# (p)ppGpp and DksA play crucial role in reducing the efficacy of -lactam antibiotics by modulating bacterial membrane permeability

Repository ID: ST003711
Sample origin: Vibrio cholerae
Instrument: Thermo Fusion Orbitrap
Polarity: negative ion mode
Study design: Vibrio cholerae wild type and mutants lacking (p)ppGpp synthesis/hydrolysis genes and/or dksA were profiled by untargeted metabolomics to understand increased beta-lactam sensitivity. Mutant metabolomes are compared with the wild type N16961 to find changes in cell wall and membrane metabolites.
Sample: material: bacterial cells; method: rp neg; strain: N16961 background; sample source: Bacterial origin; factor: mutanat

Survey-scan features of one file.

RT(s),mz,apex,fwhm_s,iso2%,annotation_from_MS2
60,222.9837,3.8e4,12,-,
62,145.0141,8.4e4,14,-,
62,391.0162,4.5e4,9,-,
63,112.9854,1.3e6,11,1,
63,116.9284,4.3e5,101,-,
63,460.2052,1.3e5,9,-,C18H30N5O9-
63,275.0887,6.9e4,21,-,
63,197.9024,3.7e4,81,-,
65,225.8973,8.5e4,83,-,
65,146.9232,3.9e4,35,-,
65,119.9468,3.8e4,78,-,
67,306.0499,4.0e4,11,-,
67,93.0077,3.9e4,19,-,
69,243.0624,4.1e4,11,-,
70,346.0560,3.7e6,16,1,
70,362.0509,1.2e6,11,1,
70,150.0420,8.7e5,9,-,
70,347.0400,6.3e5,11,2,Inosine-5'-monophosphate; C10H13N4O8P [M-H]-
70,414.0434,2.0e5,16,-,C11H14N5NaO9P-
70,218.0296,6.8e4,7,-,
70,693.1192,5.3e4,7,-,C20H27N10O14P2-
70,444.9730,5.1e4,16,-,
70,404.0146,4.8e4,18,34,
70,384.0329,4.8e4,11,-,
72,111.0198,1.4e6,11,1,
72,247.0937,1.2e5,14,-,Glu-Thr; C9H16N2O6 [M-H]-
72,267.0723,7.2e4,11,-,C9H15O9-
72,215.0674,3.8e4,12,-,
76,89.0242,8.6e5,9,-,
76,157.0117,1.2e5,9,-,
76,233.9469,6.6e4,9,-,
76,213.8893,6.3e4,7,-,
76,215.8863,3.7e4,9,-,
77,306.0767,3.6e5,12,-,
79,117.9285,5.1e4,27,-,
81,174.0407,8.6e4,19,-,
81,129.9756,4.8e4,25,-,
83,678.0958,1.7e5,18,6,
83,137.0355,4.8e4,12,-,
85,122.0246,1.4e6,9,-,
85,147.0297,3.4e5,11,-,
85,190.0121,2.5e5,9,-,
85,207.0023,1.4e5,11,-,
85,129.0192,7.3e4,12,-,
85,342.8776,6.9e4,7,-,
85,312.9528,6.6e4,9,-,
85,282.8664,6.2e4,9,-,
85,284.8635,6.0e4,11,-,
85,189.8580,5.8e4,35,-,
85,267.0389,5.4e4,7,-,
85,344.8747,5.0e4,9,-,
85,292.8952,4.7e4,7,-,
85,179.9833,3.8e4,9,-,
90,96.9599,1.2e5,179,-,
92,207.9312,2.5e5,87,-,
92,192.9288,5.3e4,69,-,
93,129.9756,7.8e4,16,-,
93,243.8995,7.2e4,14,-,
93,146.9232,3.9e4,9,-,
95,191.0197,5.9e5,14,1,Citric acid; C6H8O7 [M-H]-
95,289.9369,6.6e4,14,-,
97,190.9284,1.0e5,179,-,
97,267.0723,6.1e4,11,-,
97,132.8677,4.3e4,42,-,
99,235.9262,5.0e5,173,-,
99,101.0242,7.7e4,46,-,
99,219.8454,5.8e4,71,-,
99,217.8656,4.9e4,34,-,
99,93.0077,4.5e4,58,-,
100,215.8685,7.4e4,51,-,
104,203.0187,1.7e5,11,-,C6H4N4NaO3-
104,136.0281,4.8e4,7,-,
106,135.0311,3.3e6,11,-,C5H3N4O-
106,128.0352,5.0e5,12,-,
106,271.0063,7.3e4,11,-,
106,196.0227,4.0e4,12,-,
106,279.9538,3.9e4,9,-,
115,115.0035,1.2e6,11,1,C4H3O4-
115,182.9910,1.3e5,11,-,
115,71.0137,1.0e5,11,-,
115,199.9813,7.8e4,11,-,
115,195.8108,6.0e4,30,-,
115,305.9318,3.7e4,11,-,
120,239.9031,7.0e4,170,-,
120,285.9087,5.9e4,170,-,
122,145.9307,1.6e5,175,-,
122,146.9385,6.5e4,87,-,
123,246.0174,3.0e5,9,-,C8H9NO6P-
123,92.0068,1.1e5,99,-,
123,252.9164,4.5e4,165,-,
123,265.8510,4.4e4,50,-,
123,160.8423,4.2e4,16,-,
125,330.0611,1.3e5,18,-,Deoxyadenosine monophosphate; C10H14N5O6P [M-H]-
125,243.8995,5.6e4,21,-,
129,214.8800,4.9e4,69,-,
131,117.0192,5.5e6,9,1,
131,73.0293,4.5e5,9,-,
131,257.0280,2.7e5,9,-,
131,201.9969,2.0e5,9,-,
131,261.9419,1.6e5,9,-,
131,277.8609,1.6e5,9,-,
131,279.8580,1.4e5,9,-,
131,241.8842,1.3e5,9,-,
131,287.9576,8.5e4,9,-,
131,216.9443,5.7e4,9,-,
131,174.9779,5.1e4,11,-,
131,279.0100,5.1e4,9,-,
131,281.8551,4.8e4,9,-,
131,311.9244,3.8e4,11,-,
132,185.0067,2.0e5,9,-,
132,99.0086,1.2e5,9,-,
132,243.8813,8.0e4,9,-,
132,206.9887,7.8e4,11,-,
136,187.8609,9.1e4,35,-,
136,189.8580,6.5e4,11,-,
139,215.8685,6.8e4,50,-,
139,207.8367,5.9e4,11,-,
139,217.8656,4.1e4,99,-,
139,132.8677,3.7e4,55,-,
141,146.9658,5.7e5,71,-,
141,93.0077,4.2e4,7,-,
141,101.0242,3.9e4,11,-,
143,248.0539,6.5e4,12,-,C10H11NNaO5-
145,180.0665,4.6e4,11,-,
148,306.0581,9.7e5,12,2,
148,279.0390,3.8e5,12,33,
148,116.9284,3.3e5,90,-,
148,379.0373,4.1e4,14,-,
148,357.0554,3.9e4,11,-,
150,243.0623,1.6e6,14,1,
150,289.0679,1.3e6,14,2,
150,311.0497,1.4e5,14,-,
150,387.9848,7.0e4,14,-,
152,93.0077,4.5e4,11,-,
152,367.9274,3.8e4,14,-,
154,117.9285,4.0e4,18,-,
157,122.0246,8.6e4,90,-,
157,265.8511,4.7e4,99,-,
159,207.9312,2.2e5,88,-,
159,96.9694,6.7e4,27,-,
159,207.8367,5.7e4,28,-,
161,206.9727,9.1e4,175,-,
161,93.0077,4.9e4,12,-,
162,178.9777,1.2e5,175,-,
162,102.9566,4.4e4,34,-,
162,101.0242,4.0e4,32,-,
164,256.9552,5.0e4,103,-,
164,275.0100,4.4e4,9,-,
169,75.0086,2.5e5,177,-,
175,321.0495,8.1e4,18,-,Thymidine 5'-monophosphate; C10H15N2O8P [M-H]-
175,195.8108,3.9e4,18,-,
178,257.0781,1.7e5,16,-,C10H13N2O6-
178,133.0505,7.0e4,9,-,
182,252.9967,6.4e4,11,-,
182,261.8925,4.7e4,11,-,
182,235.9446,4.7e4,7,-,
182,281.9502,4.3e4,11,-,
182,271.9213,4.1e4,9,-,
184,80.9747,9.0e4,92,-,
185,611.1450,1.5e5,27,8,
185,96.9694,5.6e4,34,-,
189,189.8580,5.4e4,55,-,
191,158.9784,5.0e4,142,-,
196,102.9566,4.9e4,7,-,
198,205.8397,6.1e4,81,-,
200,207.8367,5.6e4,55,-,
201,215.8685,6.3e4,48,-,
203,221.8425,3.6e4,101,-,
205,145.0505,5.9e4,11,-,
208,146.9385,6.3e4,90,-,
212,169.0141,3.4e5,9,-,
214,282.0845,5.2e5,7,-,
214,350.0720,6.6e4,7,-,C11H13N5NaO7-
214,102.9566,4.4e4,11,-,
214,345.0803,4.3e4,7,-,
217,129.9756,1.2e5,99,-,
217,273.0730,4.7e4,7,-,
219,101.0242,4.1e4,48,-,
221,219.8454,5.4e4,64,-,
221,119.9468,4.8e4,90,-,
223,378.0979,6.6e4,9,-,
223,96.9694,5.0e4,12,-,
223,678.0958,4.7e4,35,9,C20H30N3O19P2-
224,187.8609,9.5e4,92,-,
224,115.0399,4.8e4,9,-,
226,145.0505,4.2e5,7,-,C6H9O4-
226,524.6266,3.7e5,12,-,
226,259.1301,4.8e4,7,-,
226,213.0381,4.5e4,7,-,
226,117.0192,3.7e4,296,-,
228,189.8580,6.1e4,30,-,
228,102.9566,5.1e4,18,-,
228,101.0242,3.7e4,35,-,
230,146.9658,8.0e5,90,-,
230,87.0086,8.9e4,101,-,
230,248.9606,4.2e4,83,-,
231,312.0952,1.5e5,5,-,C11H14N5O6-
231,329.0855,4.2e4,7,-,
233,245.1144,1.9e5,5,-,Val-Glu; C10H18N2O5 [M-H]-
233,147.0661,1.6e5,7,-,
